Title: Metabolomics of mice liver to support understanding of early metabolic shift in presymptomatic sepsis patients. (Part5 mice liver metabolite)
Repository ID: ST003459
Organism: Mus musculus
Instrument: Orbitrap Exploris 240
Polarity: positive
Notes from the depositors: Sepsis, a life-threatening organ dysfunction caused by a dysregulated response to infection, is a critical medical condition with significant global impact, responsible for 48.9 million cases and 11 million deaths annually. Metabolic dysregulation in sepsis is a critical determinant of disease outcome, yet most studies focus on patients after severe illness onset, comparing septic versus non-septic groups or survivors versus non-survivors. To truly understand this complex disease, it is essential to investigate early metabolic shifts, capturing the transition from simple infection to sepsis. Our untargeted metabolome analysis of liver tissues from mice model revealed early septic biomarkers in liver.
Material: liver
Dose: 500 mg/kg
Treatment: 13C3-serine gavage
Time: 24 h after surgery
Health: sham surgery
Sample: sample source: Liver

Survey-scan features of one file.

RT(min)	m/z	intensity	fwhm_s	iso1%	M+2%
0.19	117.959	1.2e6	4	-	-
0.21	173.029	2.3e5	25	-	-
0.22	150.969	1.2e6	12	2	2
0.22	79.956	5.3e5	19	-	-
0.22	104.963	3.3e5	16	-	-
0.22	264.873	3.2e5	49	7	-
0.22	263.889	2.9e5	45	-	-
0.22	81.954	2.3e5	19	-	-
0.23	117.959	1.9e6	18	2	11
0.23	89.964	4.7e5	12	-	-
0.23	191.972	3.8e5	47	-	-
0.23	88.968	1.8e5	10	-	-
0.25	96.982	2.2e5	25	-	-
0.27	159.013	6.8e5	34	3	8
0.34	431.819	3.9e5	40	-	-
0.38	148.977	2.1e5	40	-	-
0.40	400.800	1.7e5	44	-	-
0.41	89.964	5.1e5	4	-	-
0.49	89.964	5.6e5	5	-	-
0.55	117.959	1.5e6	5	-	-
0.63	172.992	1.7e5	49	-	-
0.65	117.959	1.5e6	5	-	-
0.65	462.825	2.7e5	43	-	-
0.69	118.086	8.3e5	23	-	-
0.69	89.964	6.8e5	15	-	-
0.69	135.969	4.4e5	50	-	-
0.79	89.964	6.2e5	3	-	-
0.84	176.972	1.9e5	51	-	-
0.85	89.964	7.2e5	7	-	-
0.90	117.959	1.6e6	7	-	-
0.91	265.145	1.3e6	3	11	47
0.91	293.119	1.3e6	3	9	39
0.91	204.220	9.7e5	3	11	-
0.91	112.112	6.8e5	5	9	-
0.91	449.078	6.0e5	3	17	39
0.91	256.134	3.5e5	3	-	-
0.91	73.969	3.4e5	45	-	-
0.91	302.140	3.0e5	3	-	-
0.91	85.089	1.8e5	3	-	-
0.92	259.143	3.3e5	3	-	-
0.92	297.115	2.1e5	3	-	-
0.92	118.966	1.8e5	52	-	-
0.94	118.086	7.3e5	11	-	-
0.95	208.087	5.8e5	3	10	45
0.95	75.092	4.0e5	3	-	-
0.95	147.163	2.7e5	3	-	-
0.96	246.090	1.6e5	4	-	-
0.97	248.090	2.8e5	5	-	-
0.99	69.045	3.5e5	6	-	-
1.01	101.008	1.2e6	3	12	14
1.01	86.993	1.2e6	4	12	15
1.01	105.003	8.7e5	4	13	16
1.01	132.998	8.2e5	4	13	19
1.01	218.984	7.9e5	2	24	24
1.01	216.951	5.6e5	2	-	-
1.01	130.965	4.5e5	4	-	-
1.01	232.999	3.8e5	2	25	-
1.01	114.988	3.6e5	3	11	60
1.01	234.961	3.3e5	2	-	-
1.01	148.977	3.1e5	16	-	-
1.01	68.982	3.1e5	3	-	-
1.01	232.923	3.0e5	4	19	15
1.01	218.186	2.7e5	3	-	-
1.01	102.970	2.6e5	4	-	-
1.01	147.014	2.4e5	3	-	-
1.01	151.009	2.3e5	4	-	-
1.01	86.009	2.1e5	4	-	-
1.01	248.901	2.0e5	4	-	-
1.01	249.949	2.0e5	4	19	28
1.01	137.029	1.8e5	3	-	-
1.01	200.973	1.8e5	2	-	-
1.01	133.035	1.6e5	4	-	-
1.02	72.081	1.8e6	3	4	-
1.02	89.107	2.3e5	3	-	-
1.02	257.944	2.2e5	3	-	-
1.02	125.953	2.0e5	3	-	-
1.06	70.065	1.1e6	3	4	-
1.07	155.079	1.2e6	3	-	-
1.07	177.061	7.7e5	2	-	-
1.07	84.081	7.0e5	4	6	-
1.07	129.102	2.6e5	5	-	-
1.07	138.053	2.3e5	3	-	-
1.07	112.087	1.6e5	3	-	-
1.08	191.077	1.8e6	3	-	-
1.08	171.053	1.4e6	3	-	-
1.08	193.035	1.3e6	3	-	-
1.08	185.069	1.2e6	2	-	-
1.08	164.930	9.7e5	2	-	-
1.08	90.977	9.4e5	3	-	-
1.08	142.948	7.2e5	3	-	-
1.08	226.952	6.2e5	4	-	-
1.08	276.871	5.0e5	2	-	-
1.08	158.964	3.7e5	3	-	-
1.09	174.896	1.2e6	3	-	-
1.09	158.922	7.2e5	3	-	-
1.09	198.876	5.5e5	2	-	-
1.09	214.850	4.9e5	2	-	-
1.09	120.966	4.4e5	3	-	-
1.09	278.881	3.3e5	3	-	-
1.09	84.911	3.3e5	3	-	-
1.09	156.042	2.3e5	3	-	-
1.10	112.896	1.4e6	3	-	-
1.10	177.123	5.9e5	3	-	-
1.10	310.187	1.6e5	3	-	-
1.11	118.086	7.5e5	6	-	-
1.11	303.214	4.4e5	2	-	-
1.11	261.156	3.4e5	2	-	-
1.11	234.145	2.8e5	5	-	-
1.11	144.102	2.5e5	3	-	-
1.11	204.134	2.2e5	3	-	-
1.11	118.050	1.8e5	3	-	-
1.11	98.984	1.7e5	6	-	-
1.12	213.098	1.5e6	3	-	-
1.12	161.128	1.4e6	3	-	-
1.12	191.139	5.2e5	3	-	-
1.12	74.024	4.8e5	3	-	-
1.12	198.097	3.3e5	3	-	-
1.12	255.101	2.4e5	3	-	-
1.12	109.060	2.1e5	3	-	-
1.13	133.061	1.7e6	3	4	-
1.13	108.011	1.1e6	3	-	-
1.13	163.978	9.0e5	3	-	-
1.13	275.171	7.6e5	3	-	-
1.13	116.034	6.1e5	3	-	-
1.13	196.968	5.6e5	3	-	-
1.13	157.074	4.8e5	3	-	-
1.13	95.060	4.6e5	3	-	-
1.13	376.051	4.6e5	2	-	-
1.13	373.068	4.1e5	2	-	-
1.13	262.140	3.2e5	3	-	-
1.13	87.055	2.7e5	3	-	-
1.13	127.021	2.6e5	3	-	-
1.13	83.060	2.4e5	3	-	-
1.13	197.952	2.0e5	3	-	-
1.13	178.059	1.8e5	3	-	-
1.15	222.029	1.1e6	4	-	-
1.15	367.139	1.0e6	3	-	-
1.15	86.096	1.0e6	3	-	-
1.15	206.055	7.7e5	3	-	-
1.15	248.160	6.9e5	5	13	-
1.15	125.000	4.7e5	3	-	-
1.15	193.082	2.7e5	3	-	-
1.16	216.063	1.2e6	3	-	-
1.16	290.100	8.6e5	2	-	-
1.16	198.053	3.3e5	3	-	-
1.17	189.980	5.7e5	3	-	-
1.17	291.166	3.8e5	3	-	-
1.18	84.044	1.8e6	3	-	-
1.18	262.151	6.6e5	3	-	-
1.18	560.079	6.4e5	5	23	-
1.18	101.071	6.2e5	3	-	-
1.18	326.108	3.2e5	3	-	-
1.18	148.074	1.9e5	4	-	-
1.19	169.058	3.1e5	3	-	-
1.19	194.058	2.9e5	3	-	-
1.19	247.001	2.7e5	3	-	-
1.19	185.032	2.6e5	3	-	-
1.19	179.055	2.4e5	4	-	-
1.20	74.060	1.8e6	4	-	-
1.20	121.099	7.4e5	3	-	-
1.20	237.181	6.4e5	3	-	-
1.20	73.969	3.8e5	14	-	-
1.20	247.058	2.7e5	3	-	-
1.20	177.087	2.6e5	4	-	-
1.20	221.077	2.2e5	4	-	-
1.20	332.193	1.8e5	4	-	-
1.20	219.990	1.7e5	3	-	-
1.21	296.066	9.8e5	4	-	-
1.21	116.071	5.6e5	4	-	-
1.21	257.125	5.6e5	5	-	-
1.21	432.222	5.5e5	2	-	-
1.21	158.092	4.4e5	3	-	-
1.21	204.098	2.9e5	4	-	-
1.21	210.134	2.8e5	3	-	-
1.21	132.065	1.7e5	4	-	-
1.22	280.092	1.1e6	3	19	-
1.22	280.995	1.1e6	4	12	11
1.22	153.092	5.2e5	3	-	-
1.22	284.135	4.1e5	3	-	-
1.22	127.039	3.9e5	5	-	-
1.22	140.143	3.5e5	3	-	-
1.22	176.116	3.4e5	3	-	-
1.22	247.985	2.9e5	3	-	-
1.22	97.028	2.7e5	4	-	-
1.22	164.109	2.6e5	3	-	-
1.22	178.107	2.1e5	4	-	-
1.22	130.097	2.1e5	3	-	-
1.22	191.066	2.0e5	3	-	-
1.22	282.155	1.8e5	3	-	-
1.22	349.033	1.7e5	2	-	-
1.23	261.120	1.7e6	3	-	-
1.23	145.050	1.4e6	4	15	-
1.23	154.134	1.4e6	3	-	-
1.23	117.959	1.1e6	5	-	-
1.23	85.028	1.1e6	5	12	-
1.23	276.155	9.7e5	6	15	-
1.23	294.148	9.0e5	3	-	-
1.23	163.060	8.7e5	5	13	-
1.23	124.087	7.4e5	3	-	-
1.23	207.098	6.6e5	3	-	-
1.23	217.082	4.6e5	2	-	-
1.23	360.235	3.9e5	3	-	-
1.23	162.076	3.7e5	3	-	-
1.23	180.621	3.2e5	3	-	-
1.23	277.139	2.6e5	3	-	-
1.23	382.043	2.5e5	3	-	-
1.23	415.053	2.3e5	3	-	-
1.23	201.107	2.1e5	3	-	-
1.23	69.034	1.7e5	5	-	-
1.24	383.116	1.8e6	3	23	-
1.24	206.063	1.8e5	3	-	-
1.25	175.058	6.3e5	2	-	-
1.25	162.112	6.1e5	3	-	-
1.25	161.128	5.4e5	2	-	-
1.25	144.102	4.3e5	2	-	-
1.25	285.119	1.6e5	3	-	-
1.27	233.063	4.3e5	6	26	-
1.27	249.072	1.7e5	3	-	-
1.27	90.091	1.6e5	3	-	-
1.28	289.162	3.9e5	3	-	-
1.28	244.093	2.7e5	5	-	-
1.28	205.082	2.3e5	3	-	-
1.28	309.086	1.7e5	3	-	-
1.29	237.181	1.6e6	4	13	-
1.29	257.147	4.1e5	3	-	-
1.29	156.042	2.4e5	4	-	-
1.29	140.068	2.3e5	5	-	-
1.29	210.097	2.2e5	5	-	-
1.29	219.170	2.2e5	3	-	-
1.30	176.103	4.3e5	2	-	-
1.30	75.026	2.1e5	3	-	-
1.30	303.177	1.6e5	3	-	-
1.31	363.235	6.2e5	2	-	-
1.31	207.097	3.3e5	4	-	-
1.31	249.037	2.2e5	5	-	-
1.31	74.024	2.0e5	3	-	-
1.31	148.097	1.6e5	5	-	-
1.32	168.087	1.1e6	3	-	-
1.32	262.103	4.1e5	5	-	-
1.32	150.076	3.7e5	3	-	-
1.32	146.081	3.0e5	4	-	-
1.32	133.050	2.7e5	3	-	-
1.32	189.016	2.0e5	3	-	-
1.33	260.053	1.2e6	3	14	5
1.33	126.055	1.2e6	2	-	-
1.33	186.076	1.0e6	3	15	-
1.33	222.097	9.4e5	3	-	-
1.33	138.055	3.9e5	3	-	-
1.33	168.066	3.0e5	3	-	-
1.34	177.087	8.2e5	3	-	-
1.34	184.073	5.8e5	4	-	-
1.34	201.087	2.2e5	3	-	-
1.34	209.019	2.0e5	3	-	-
1.34	129.066	1.8e5	3	-	-
1.35	90.055	5.2e5	3	-	-
1.35	303.178	3.3e5	3	-	-
1.35	370.074	2.5e5	3	-	-
1.36	144.102	1.2e6	3	-	-
1.36	170.092	9.3e5	2	-	-
1.36	276.167	7.4e5	5	-	-
1.36	69.034	6.4e5	3	-	-
1.36	115.037	3.7e5	4	-	-
1.38	117.959	1.5e6	6	-	-
1.38	192.979	5.6e5	3	-	-
1.39	69.137	6.0e5	3	-	-
1.39	191.102	5.8e5	3	-	-
1.39	111.148	5.8e5	3	-	-
1.39	172.166	5.5e5	3	-	-
1.39	184.094	3.9e5	2	-	-
1.39	275.135	3.1e5	3	-	-
1.40	163.110	1.8e6	3	-	-
1.40	85.028	1.6e6	3	-	-
1.40	203.086	1.0e6	3	-	-
1.40	248.124	4.7e5	6	-	-
1.40	173.092	2.3e5	5	-	-
1.41	188.176	9.4e5	3	-	-
1.41	69.045	5.5e5	12	-	-
1.41	245.077	3.6e5	2	-	-
1.41	263.087	2.8e5	2	-	-
1.41	560.078	2.1e5	6	-	-
1.41	313.310	1.9e5	301	-	-
1.41	177.956	1.8e5	20	-	-
1.42	89.964	5.5e5	19	-	-
1.43	138.055	7.8e5	3	-	-
1.43	235.092	5.2e5	3	-	-
1.43	177.087	3.4e5	3	-	-
1.45	104.071	1.3e6	2	5	-
1.45	304.162	1.1e6	3	15	-
1.45	114.091	3.7e5	12	-	-
1.45	73.969	3.4e5	34	-	-
1.46	144.065	1.2e6	2	9	-
1.46	161.092	9.2e5	3	-	-
1.46	222.097	7.6e5	5	12	-
1.46	221.113	4.5e5	3	-	-
1.46	205.082	3.0e5	3	-	-
1.46	291.155	2.8e5	3	-	-
1.47	337.161	1.8e6	3	21	-
1.47	215.995	7.5e5	3	-	-
1.47	98.060	4.7e5	3	-	-
1.47	285.053	4.6e5	2	-	-
1.47	231.134	3.9e5	3	-	-
1.47	138.052	2.3e5	3	-	-
1.47	262.001	2.3e5	3	-	-
1.47	210.089	1.7e5	2	-	-
1.49	120.066	3.7e5	3	-	-
1.49	249.063	3.6e5	2	-	-
1.50	244.079	1.8e6	3	14	-
1.50	173.042	1.1e6	3	-	-
1.50	168.087	4.5e5	3	-	-
1.50	114.091	2.8e5	8	-	-
1.50	150.076	2.8e5	3	-	-
1.50	126.055	2.2e5	4	-	-
1.50	465.169	1.6e5	2	-	-
1.51	186.076	1.7e6	4	15	-
1.51	138.055	1.3e6	4	10	-
1.51	168.066	6.4e5	4	-	-
1.51	340.160	2.1e5	2	-	-
1.53	69.045	5.6e5	6	-	-
1.53	286.115	2.4e5	3	-	-
1.53	118.943	1.7e5	29	-	-
1.53	224.113	1.7e5	3	-	-
1.54	117.959	1.5e6	4	-	-
1.54	345.078	7.5e5	2	-	-
1.54	87.055	2.3e5	2	-	-
1.54	130.050	2.0e5	3	-	-
1.54	192.123	1.9e5	3	-	-
1.54	134.961	1.8e5	16	-	-
1.55	219.097	1.8e6	2	-	-
1.55	162.076	1.6e6	3	-	-
1.55	429.103	1.5e6	2	-	-
1.55	201.087	1.4e6	2	12	-
1.55	244.166	1.2e6	2	-	-
1.55	249.108	1.2e6	2	-	-
1.55	430.106	8.5e5	2	-	-
1.55	276.119	8.2e5	2	10	-
1.55	362.167	7.5e5	2	-	-
1.55	218.113	6.7e5	3	8	20
1.55	100.076	6.2e5	3	-	-
1.55	405.198	5.9e5	2	-	-
1.55	162.956	5.8e5	3	-	-
1.55	263.087	5.7e5	2	-	-
1.55	317.193	5.4e5	2	-	-
1.55	133.074	5.1e5	3	-	-
1.55	87.044	4.7e5	3	-	-
1.55	276.192	4.7e5	2	-	-
1.55	157.061	4.6e5	2	-	-
1.55	161.092	4.6e5	3	-	-
1.55	404.226	4.4e5	2	20	-
1.55	148.060	4.4e5	3	-	-
1.55	188.128	4.4e5	3	-	-
1.55	200.103	4.1e5	3	16	-
1.55	267.101	3.8e5	2	-	-
1.55	203.103	3.7e5	2	-	-
1.55	227.114	3.3e5	2	-	-
1.55	328.162	3.3e5	2	-	-
1.55	119.090	3.1e5	3	-	-
1.55	294.112	2.8e5	2	-	-
1.55	130.086	2.7e5	3	-	-
1.55	163.940	2.5e5	3	-	-
1.55	173.092	2.4e5	4	-	-
1.55	143.082	2.4e5	3	-	-
1.55	432.114	2.3e5	2	-	-
1.55	187.071	2.1e5	3	-	-
1.55	333.188	2.1e5	2	-	-
1.55	305.146	2.1e5	4	-	-
1.55	481.014	1.8e5	2	-	-
1.55	205.082	1.7e5	3	-	-
1.55	248.160	1.7e5	2	-	-
1.55	119.959	1.7e5	31	-	-
1.55	319.198	1.7e5	2	-	-
1.55	304.162	1.6e5	3	-	-
1.55	303.177	1.6e5	2	-	-
1.56	104.107	7.0e5	10	-	-
1.56	172.992	2.1e5	25	-	-
1.57	255.145	1.2e6	3	-	-
1.57	244.129	2.4e5	3	-	-
1.57	260.197	1.7e5	3	-	-
1.58	102.091	6.7e5	4	6	-
1.58	169.097	2.6e5	3	-	-
1.60	237.090	3.8e5	3	-	-
1.61	132.102	8.4e5	4	7	13
1.61	521.106	6.8e5	3	20	47
1.61	459.184	5.2e5	3	-	-
1.61	252.078	3.3e5	3	-	-
1.61	292.018	2.9e5	4	-	-
1.61	302.026	2.2e5	3	-	-
1.61	260.124	1.7e5	4	-	-
1.61	294.015	1.6e5	4	12	-
1.62	277.103	7.5e5	3	11	-
1.62	259.092	5.6e5	3	10	-
1.63	246.091	1.7e5	4	-	-
1.66	217.118	4.5e5	4	-	-
1.67	288.228	4.0e5	4	-	-
1.67	88.076	2.7e5	27	-	-
1.69	260.172	2.3e5	4	-	-
1.69	188.115	2.0e5	3	13	-
1.72	74.096	1.5e6	4	6	-
1.72	89.964	6.8e5	35	-	-
1.72	189.123	2.7e5	4	-	-
1.72	264.873	2.3e5	12	-	-
